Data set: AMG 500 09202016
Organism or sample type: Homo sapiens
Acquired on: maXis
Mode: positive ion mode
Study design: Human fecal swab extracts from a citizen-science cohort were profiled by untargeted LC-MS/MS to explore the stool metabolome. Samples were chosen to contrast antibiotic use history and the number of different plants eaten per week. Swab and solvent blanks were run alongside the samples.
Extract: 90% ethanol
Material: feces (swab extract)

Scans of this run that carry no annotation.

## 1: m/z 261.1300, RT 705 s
159.1170 (12), 208.8890 (6), 226.8956 (6), 244.1650 (6), 259.2279 (11), 261.1306 (100)

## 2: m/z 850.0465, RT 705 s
245.9369 (15), 246.9223 (5), 247.9327 (5), 266.9211 (6), 431.9470 (7), 543.9554 (7), 675.9926 (8), 808.0033 (100), 809.0071 (13), 850.0466 (9)

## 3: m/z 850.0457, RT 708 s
116.9920 (4), 212.9138 (4), 227.9225 (4), 243.9414 (5), 245.9353 (14), 319.9318 (6), 451.9538 (5), 675.9847 (11), 808.0016 (100), 809.0107 (18)

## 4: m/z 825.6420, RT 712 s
87.0478 (3), 155.0864 (2), 252.2701 (2), 283.2649 (13), 284.2674 (7), 311.2870 (2), 751.7039 (2), 822.0226 (3), 822.6843 (2), 825.6437 (100)

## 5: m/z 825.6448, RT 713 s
123.1148 (1), 283.2640 (12), 284.2645 (10), 311.2965 (2), 489.3670 (1), 821.7123 (2), 822.0301 (2), 822.6942 (3), 822.9965 (2), 825.6437 (100)

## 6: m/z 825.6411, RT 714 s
121.1029 (2), 255.2348 (3), 283.2622 (22), 284.2662 (8), 285.2652 (2), 291.2517 (2), 821.6916 (4), 822.0289 (5), 823.6763 (3), 825.6438 (100)

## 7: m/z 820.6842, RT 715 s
81.0710 (5), 255.2304 (10), 283.2637 (100), 284.2679 (22), 311.3017 (12), 820.6909 (41)

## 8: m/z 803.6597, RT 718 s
255.2310 (15), 256.2315 (5), 283.2632 (100), 284.2662 (25), 311.2947 (14)

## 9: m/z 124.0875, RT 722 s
123.0432 (13), 123.0906 (43), 124.0887 (100), 124.1113 (18)

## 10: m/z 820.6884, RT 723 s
184.0686 (8), 255.2324 (14), 283.2627 (100), 284.2664 (26), 311.2965 (20), 312.2945 (7), 818.6503 (4), 820.6847 (29)

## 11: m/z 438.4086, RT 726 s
98.9846 (17), 150.1286 (6), 162.1295 (18), 163.1362 (5), 176.1432 (5), 202.1577 (5), 240.1766 (6), 422.4467 (7), 436.3940 (6), 438.4122 (100)

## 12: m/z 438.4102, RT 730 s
98.9850 (26), 150.1282 (13), 160.1129 (5), 162.1251 (20), 215.1587 (5), 241.0432 (6), 392.4164 (6), 422.3846 (7), 436.4027 (6), 438.4117 (100)

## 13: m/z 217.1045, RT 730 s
136.0829 (6), 204.0502 (11), 215.0872 (7), 217.1034 (100)

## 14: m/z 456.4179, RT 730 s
80.9516 (4), 84.0836 (3), 100.0806 (8), 126.0925 (3), 131.0885 (5), 438.4099 (7), 454.4113 (3), 454.6505 (3), 454.8731 (3), 456.4208 (100)

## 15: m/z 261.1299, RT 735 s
100.0747 (15), 140.1065 (19), 261.1332 (100)

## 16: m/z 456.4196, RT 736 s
100.0763 (9), 117.0683 (6), 135.0767 (6), 236.1696 (6), 270.2319 (6), 273.2557 (6), 283.1460 (10), 300.2764 (5), 453.4118 (6), 456.4228 (100)

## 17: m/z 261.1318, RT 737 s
155.0854 (6), 190.8516 (10), 208.8974 (8), 208.9887 (6), 214.1342 (9), 259.1161 (26), 259.2477 (8), 261.1318 (100)

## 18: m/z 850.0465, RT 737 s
245.0094 (7), 247.9272 (8), 249.9059 (8), 254.9640 (7), 650.7466 (12), 675.9910 (8), 808.0037 (100), 808.9997 (37), 810.0051 (14), 850.0472 (16)

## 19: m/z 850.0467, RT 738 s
185.9476 (7), 245.9430 (7), 257.9414 (8), 299.9279 (15), 307.8032 (7), 431.9550 (6), 533.7599 (7), 675.9747 (11), 807.9969 (100), 810.0131 (8)

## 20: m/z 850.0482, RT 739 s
227.9367 (8), 285.2384 (9), 451.9581 (9), 471.9871 (11), 522.5241 (9), 675.9769 (12), 693.9918 (17), 807.6689 (9), 807.9996 (100), 809.0028 (18)

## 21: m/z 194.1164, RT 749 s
83.9321 (10), 89.0622 (15), 107.0485 (22), 107.0674 (16), 109.9582 (9), 115.0076 (8), 133.9685 (8), 135.0446 (49), 149.9609 (14), 194.1162 (100)

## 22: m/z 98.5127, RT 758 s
79.0211 (8), 86.0072 (16), 87.0040 (56), 87.0645 (6), 90.9486 (4), 95.0128 (7), 96.0101 (100)

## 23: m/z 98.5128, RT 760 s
77.0021 (5), 87.0044 (100), 90.9492 (4), 95.9082 (5), 96.0096 (74), 97.0097 (12)

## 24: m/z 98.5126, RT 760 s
77.9951 (11), 86.0075 (8), 87.0062 (85), 88.0035 (20), 95.0116 (11), 96.0089 (100), 97.0106 (19)

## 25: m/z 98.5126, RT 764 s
79.0004 (6), 82.0012 (6), 86.0097 (11), 87.0052 (100), 90.9508 (10), 95.0134 (5), 96.0094 (83), 97.0109 (51)

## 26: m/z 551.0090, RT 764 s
95.0111 (33), 115.9631 (71), 133.9720 (100), 245.9376 (22), 246.9224 (20), 247.9299 (46), 480.9933 (37), 527.9924 (57), 528.5019 (20), 537.0026 (66)

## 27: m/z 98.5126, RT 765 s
77.0013 (6), 86.0073 (15), 87.0050 (66), 87.0656 (11), 88.0053 (22), 88.9535 (5), 89.9528 (6), 90.9510 (15), 96.0095 (100), 97.0091 (73)

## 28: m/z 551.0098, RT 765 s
74.9365 (23), 95.0109 (39), 115.9634 (100), 117.9581 (21), 133.9721 (45), 471.9912 (24), 480.9951 (30), 527.9954 (86), 536.9969 (58), 537.9940 (20)

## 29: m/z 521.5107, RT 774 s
248.9317 (21), 277.9267 (21), 320.9178 (19), 394.8229 (20), 442.4906 (53), 451.4829 (27), 451.5116 (37), 498.4965 (34), 507.5001 (100), 509.4976 (22)

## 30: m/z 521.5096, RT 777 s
250.8771 (16), 271.9297 (17), 321.9260 (25), 357.7673 (19), 385.7144 (28), 442.4817 (61), 461.7436 (19), 498.4943 (35), 498.9846 (16), 507.4968 (100)

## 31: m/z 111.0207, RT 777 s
78.0009 (6), 87.0046 (100), 96.0097 (90), 97.0084 (10), 99.0167 (8), 105.0139 (17), 106.0156 (11)

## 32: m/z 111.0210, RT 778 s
77.9993 (9), 87.0048 (99), 96.0099 (100), 97.0094 (9), 99.0143 (5), 99.9468 (5), 105.0142 (6)
